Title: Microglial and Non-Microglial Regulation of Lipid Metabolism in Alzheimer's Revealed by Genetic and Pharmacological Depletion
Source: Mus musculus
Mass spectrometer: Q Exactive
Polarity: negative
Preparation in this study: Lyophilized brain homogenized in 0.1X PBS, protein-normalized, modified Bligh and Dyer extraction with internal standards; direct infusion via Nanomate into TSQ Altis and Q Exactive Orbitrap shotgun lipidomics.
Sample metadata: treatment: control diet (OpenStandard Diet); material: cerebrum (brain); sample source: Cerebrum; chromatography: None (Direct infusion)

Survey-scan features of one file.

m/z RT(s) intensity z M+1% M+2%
567.433 178 4.4e4 - - -
906.631 178 4.3e4 1 46 -
878.600 178 4.1e4 - - -
888.555 178 4.0e4 - - -
805.576 178 3.7e4 - - -
904.615 178 3.5e4 1 63 -
863.562 178 3.5e4 - - -
773.529 178 3.4e4 1 54 -
826.431 178 3.1e4 - - -
941.917 178 3.0e4 - - -
688.480 178 3.0e4 - - -
600.510 178 3.0e4 - - -
876.427 178 2.9e4 - - -
812.540 178 2.8e4 1 48 -
720.516 178 2.8e4 1 53 99
749.530 178 2.8e4 - - -
814.558 178 2.7e4 1 41 -
990.921 178 2.6e4 - - -
769.499 178 2.6e4 1 50 -
784.547 178 2.6e4 1 77 -
802.557 178 2.6e4 - - -
716.520 178 2.5e4 - - -
902.950 178 2.4e4 - - -
776.557 178 2.4e4 - - -
722.450 178 2.4e4 - - -
748.985 178 2.4e4 - - -
552.271 178 2.4e4 - - -
844.559 178 2.4e4 - - -
844.640 178 2.4e4 - - -
740.382 178 2.4e4 - - -
751.544 178 2.3e4 - - -
862.605 178 2.3e4 - - -
834.618 178 2.2e4 - - -
778.572 178 2.2e4 - - -
700.937 178 2.2e4 - - -
657.532 178 2.2e4 - - -
700.524 178 2.2e4 - - -
569.403 178 2.1e4 - - -
909.422 178 2.1e4 - - -
620.417 178 2.1e4 - - -
866.501 178 2.1e4 - - -
817.576 178 2.0e4 - - -
728.557 178 2.0e4 - - -
736.483 178 2.0e4 - - -
750.999 178 1.8e4 - - -
724.483 178 1.8e4 - - -
594.960 178 1.8e4 - - -
734.939 178 1.7e4 - - -
954.838 178 1.7e4 - - -
600.944 178 1.7e4 - - -
948.859 178 1.6e4 - - -
746.485 178 1.6e4 - - -
826.557 178 1.6e4 - - -
841.498 178 1.6e4 - - -
860.589 178 1.6e4 - - -
797.546 178 1.6e4 - - -
739.508 178 1.5e4 - - -
810.436 178 1.5e4 - - -
595.231 178 1.4e4 - - -
581.273 178 1.4e4 - - -
736.390 178 1.4e4 - - -
806.528 178 1.4e4 - - -
575.268 178 1.4e4 - - -
959.921 178 1.4e4 - - -
594.237 178 1.3e4 - - -
578.649 178 1.3e4 - - -
823.578 178 1.3e4 - - -
758.531 178 1.3e4 - - -
852.953 178 1.2e4 - - -
820.560 178 1.2e4 - - -
791.937 178 1.2e4 - - -
774.935 178 1.2e4 - - -
673.551 178 1.2e4 - - -
678.906 178 1.2e4 - - -
742.954 178 1.2e4 - - -
984.935 178 1.1e4 - - -
610.732 178 1.1e4 - - -
892.615 178 1.1e4 - - -
872.838 178 1.1e4 - - -
725.992 178 1.1e4 2 117 -
825.452 178 1.1e4 - - -
592.672 178 1.1e4 - - -
940.946 178 1.0e4 - - -
957.921 178 1.0e4 - - -
850.927 180 2.2e4 - - -
824.958 180 1.2e4 - - -
601.950 180 1.2e4 - - -
854.588 180 1.0e4 - - -
558.808 180 9.3e3 - - -
681.354 180 8.9e3 - - -
792.951 180 8.7e3 - - -
856.507 180 8.6e3 - - -
674.374 180 8.2e3 - - -
680.361 181 6.3e3 - - -
585.451 181 5.6e3 - - -
887.606 181 5.0e3 - - -
567.443 181 4.7e3 - - -
966.848 182 4.4e3 - - -
723.978 183 7.2e3 - - -
774.935 183 5.9e3 - - -
